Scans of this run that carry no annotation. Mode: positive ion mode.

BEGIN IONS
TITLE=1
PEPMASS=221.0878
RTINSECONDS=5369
90.9525 1
102.9525 1
104.9682 3
116.9682 2
118.9838 32
132.9995 2
136.9945 1
160.9270 1
161.0307 30
179.0413 8
221.0881 100
END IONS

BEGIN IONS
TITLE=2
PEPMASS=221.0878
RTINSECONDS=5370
95.1018 4
109.0941 3
113.0509 3
119.0264 4
121.1149 6
123.0978 4
125.0362 5
131.0093 5
137.0313 6
138.0672 3
150.9945 2
161.1031 39
163.1491 16
165.0409 17
175.0642 12
177.1262 4
178.1908 3
179.0963 16
179.9212 9
183.0453 4
185.0765 2
192.8713 3
203.0928 100
204.0026 9
END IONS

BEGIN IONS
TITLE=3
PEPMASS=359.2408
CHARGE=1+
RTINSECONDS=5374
114.0477 6
122.9821 13
137.0479 16
139.0526 5
148.9696 5
167.0898 6
171.1324 6
185.0385 4
197.1221 9
203.2025 5
211.1472 15
215.1326 5
219.0114 7
229.2245 5
237.1354 8
241.2155 7
247.1782 7
255.2604 9
256.2467 8
259.1568 5
263.2752 6
271.1954 23
273.1582 6
285.1928 16
293.8824 5
299.0785 38
299.9523 6
301.1499 15
302.0916 5
303.2329 8
313.2452 6
314.0885 8
317.0235 20
323.3897 5
341.2215 100
342.1927 37
END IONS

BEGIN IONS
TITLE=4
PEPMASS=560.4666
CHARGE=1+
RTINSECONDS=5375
123.0213 5
213.0535 6
238.0927 5
239.0820 7
251.1786 5
255.1011 6
313.1808 6
314.2698 5
345.2061 4
369.1147 5
371.1898 5
372.0996 7
375.0376 4
387.2230 7
402.0810 6
403.2218 6
404.2618 6
425.1391 6
428.3521 7
429.3539 8
430.2420 19
443.3184 7
461.3654 39
470.8086 5
475.0026 13
485.2964 8
498.3950 9
500.3582 24
501.2890 7
502.3338 16
503.2188 7
515.3614 5
524.4891 12
542.3556 100
543.3724 53
551.3049 14
END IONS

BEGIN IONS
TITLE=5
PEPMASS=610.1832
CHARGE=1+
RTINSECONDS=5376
100.1121 3
149.0448 17
167.0554 4
221.0841 27
239.0944 13
266.9986 4
281.0511 15
283.2631 11
285.0096 27
299.0616 19
344.9757 5
355.0696 100
400.9843 11
415.0365 8
418.9943 6
END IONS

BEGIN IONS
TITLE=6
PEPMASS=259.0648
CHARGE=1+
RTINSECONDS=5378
99.1119 8
101.0528 3
114.8951 8
125.0779 4
133.0867 9
138.1803 2
149.1014 3
152.2012 6
156.9514 32
161.1307 7
163.1893 4
175.0632 12
181.0589 4
189.1300 9
190.1336 6
195.0978 11
196.0296 8
197.0537 7
198.0751 2
199.0664 41
200.2443 2
201.1410 18
203.1300 18
211.1166 4
213.1718 12
215.8113 3
217.0038 65
218.0154 2
223.0721 7
230.8556 11
241.1298 100
242.1447 25
END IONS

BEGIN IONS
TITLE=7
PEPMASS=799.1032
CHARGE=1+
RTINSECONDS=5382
183.9396 19
365.0540 7
411.0368 9
429.1252 14
509.5135 11
525.4087 7
555.2540 7
587.0853 8
605.2590 17
609.3815 10
613.3837 8
639.4249 9
653.6478 9
657.6416 10
667.4901 7
669.4867 8
681.7662 8
687.4750 8
697.9585 7
699.5098 7
711.6510 8
714.4509 9
725.6722 15
737.1271 8
737.8287 8
738.7570 9
739.6531 86
740.7235 39
741.7970 14
755.6689 30
756.6666 15
767.9072 10
769.5677 8
780.7894 56
781.6516 100
782.8088 14
END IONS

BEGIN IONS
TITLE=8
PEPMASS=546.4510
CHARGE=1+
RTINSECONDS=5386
251.0261 2
390.2014 2
447.3243 100
461.3624 6
468.4228 3
486.3928 4
488.3344 5
511.2952 4
527.7153 5
528.6017 26
529.3867 38
538.0587 4
END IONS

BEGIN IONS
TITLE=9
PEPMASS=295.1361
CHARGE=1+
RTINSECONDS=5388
123.0527 9
125.0449 2
137.0333 6
139.0886 3
149.1407 13
157.0956 3
159.0795 3
165.0464 4
177.1010 6
179.1441 4
183.0637 5
192.9957 3
195.1801 2
207.1385 4
209.1853 3
211.1121 3
213.0681 3
219.1973 2
221.0922 4
223.0277 4
233.1370 2
235.0647 17
236.0948 3
237.0261 100
237.9906 2
239.2054 5
241.1346 2
249.1528 5
251.2097 3
253.0151 8
259.1313 8
263.1736 4
267.2341 5
276.1737 3
277.1448 66
278.1404 9
END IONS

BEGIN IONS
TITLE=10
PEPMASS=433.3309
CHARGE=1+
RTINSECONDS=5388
98.9842 100
149.0232 37
208.9526 12
210.9499 17
320.9179 2
END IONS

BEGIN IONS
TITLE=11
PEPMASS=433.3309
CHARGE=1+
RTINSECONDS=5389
85.0912 32
99.0475 16
123.0937 2
127.0269 60
141.0363 69
148.9669 20
208.9795 4
210.8995 7
239.0692 3
275.0678 100
275.9768 2
289.0669 92
290.0255 2
293.1106 31
307.2440 24
318.9279 7
320.8773 68
321.9482 6
322.8933 46
345.2182 3
373.2373 6
374.6614 2
375.3358 4
391.2252 2
414.4862 4
415.4299 20
416.3713 8
END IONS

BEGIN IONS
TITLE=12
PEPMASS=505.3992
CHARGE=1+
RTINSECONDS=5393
233.1269 5
239.1738 7
249.1129 5
277.1528 8
282.9983 5
285.1272 6
305.2317 10
319.2407 10
323.2035 10
343.2752 9
345.3032 6
347.2836 7
357.2398 7
373.0693 7
375.3824 8
403.3964 6
405.3461 6
417.3784 12
429.3706 12
431.3559 16
442.3922 6
443.3337 8
445.2501 64
446.7669 34
447.5143 19
448.8071 7
459.4511 10
461.5264 8
469.5310 10
471.2056 5
477.5851 8
486.5887 16
487.4600 100
488.3993 39
489.0984 10
505.4013 88
END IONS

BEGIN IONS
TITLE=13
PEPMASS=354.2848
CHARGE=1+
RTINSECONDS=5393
103.0649 100
175.0794 66
336.3970 8
337.2168 28
END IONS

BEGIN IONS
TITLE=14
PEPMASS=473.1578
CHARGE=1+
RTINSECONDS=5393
100.1119 4
103.0757 15
104.0791 3
106.8501 2
116.9681 20
123.0419 6
139.0752 3
181.0834 5
193.0842 5
195.0359 100
195.0983 5
197.0790 4
209.0791 6
237.0831 33
237.1088 3
237.1498 2
248.1160 3
253.1424 3
255.1207 10
267.1199 10
269.1360 3
281.1365 6
296.9408 11
313.1624 4
325.1629 6
341.1580 6
361.1577 8
399.1987 3
417.2183 17
452.6543 2
END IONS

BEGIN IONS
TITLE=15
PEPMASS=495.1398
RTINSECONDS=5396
217.0179 2
259.0647 100
327.0778 6
383.1406 18
439.2026 23
END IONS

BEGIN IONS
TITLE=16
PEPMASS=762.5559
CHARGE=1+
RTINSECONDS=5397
100.1122 100
124.9998 2
184.0733 99
185.0770 4
495.2657 8
551.3278 13
607.3912 10
END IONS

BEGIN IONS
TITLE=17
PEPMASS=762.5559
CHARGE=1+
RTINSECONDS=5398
183.9767 21
577.6122 3
607.4335 8
663.4656 100
664.3806 3
702.7023 4
744.6528 8
745.8136 7
END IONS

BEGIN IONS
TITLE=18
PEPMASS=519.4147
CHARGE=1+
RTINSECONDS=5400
151.0918 6
180.9205 5
195.0374 7
209.1998 5
237.1607 7
239.2877 7
253.1588 5
255.1405 20
281.0155 10
283.1236 5
313.2179 15
319.0347 6
325.1547 5
327.2109 6
357.1968 7
371.1765 9
387.1541 18
403.2381 5
419.4445 5
420.3250 8
427.2371 5
431.2975 10
443.2362 8
445.2310 21
457.4658 8
459.2744 37
461.3548 25
473.3155 8
475.3777 5
477.3604 5
483.3228 11
484.2883 5
500.2846 10
501.4230 100
502.3465 23
503.2554 9
END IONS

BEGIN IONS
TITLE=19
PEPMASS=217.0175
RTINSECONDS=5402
114.1404 3
115.0421 4
119.0656 2
123.0025 3
127.9614 2
129.0050 4
133.0477 10
135.0300 4
143.0701 9
147.1758 6
155.0626 40
157.0575 59
158.0028 26
170.1104 3
171.1158 3
172.0463 8
173.0570 59
174.0775 2
175.0861 28
175.9876 52
181.1659 2
183.1891 5
185.1539 10
189.1334 8
189.8630 6
199.0538 100
200.1465 5
END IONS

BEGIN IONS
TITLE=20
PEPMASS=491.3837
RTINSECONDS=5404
123.0561 4
181.1504 4
211.0641 3
277.1804 3
285.2471 4
291.2864 3
329.1942 9
333.1956 6
335.3130 4
345.2501 5
359.1936 4
361.1422 3
363.3097 4
373.3136 4
389.3377 4
391.3063 7
392.3482 7
403.2649 26
417.2947 4
419.3176 4
427.3891 3
430.4783 4
431.3610 28
432.1066 7
433.3557 21
434.3865 5
435.2769 9
445.3698 4
446.4027 6
447.3631 6
450.0770 10
455.3371 13
456.4124 4
473.3499 100
474.3706 20
483.0329 14
END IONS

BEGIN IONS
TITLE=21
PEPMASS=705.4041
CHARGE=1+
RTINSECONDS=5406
100.1118 4
111.9661 3
123.0412 6
137.0571 5
181.0835 11
184.0730 36
195.0984 9
197.0779 7
212.1844 3
255.1198 5
259.0648 100
453.2191 7
469.3290 24
497.5110 4
552.4725 4
570.8508 4
579.3585 13
589.3759 4
602.7861 4
624.9057 3
689.5271 4
695.6374 4
END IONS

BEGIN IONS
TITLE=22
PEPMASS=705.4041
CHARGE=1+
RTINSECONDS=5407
184.0963 3
259.0186 62
461.4255 2
469.3438 100
470.3715 3
501.4120 2
517.4182 3
573.4631 4
575.3353 3
579.4464 8
587.7084 2
617.3920 3
631.5276 7
643.4442 3
645.5656 9
647.5289 6
671.2324 3
687.1324 7
687.7580 14
688.5499 4
END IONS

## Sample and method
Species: Mus musculus
Instrument: LTQ Orbitrap Velos Pro
Method: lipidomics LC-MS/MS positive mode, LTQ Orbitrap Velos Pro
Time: 1 days
Treatment: mock inoculation (PBS)
Material: lung
Dataset: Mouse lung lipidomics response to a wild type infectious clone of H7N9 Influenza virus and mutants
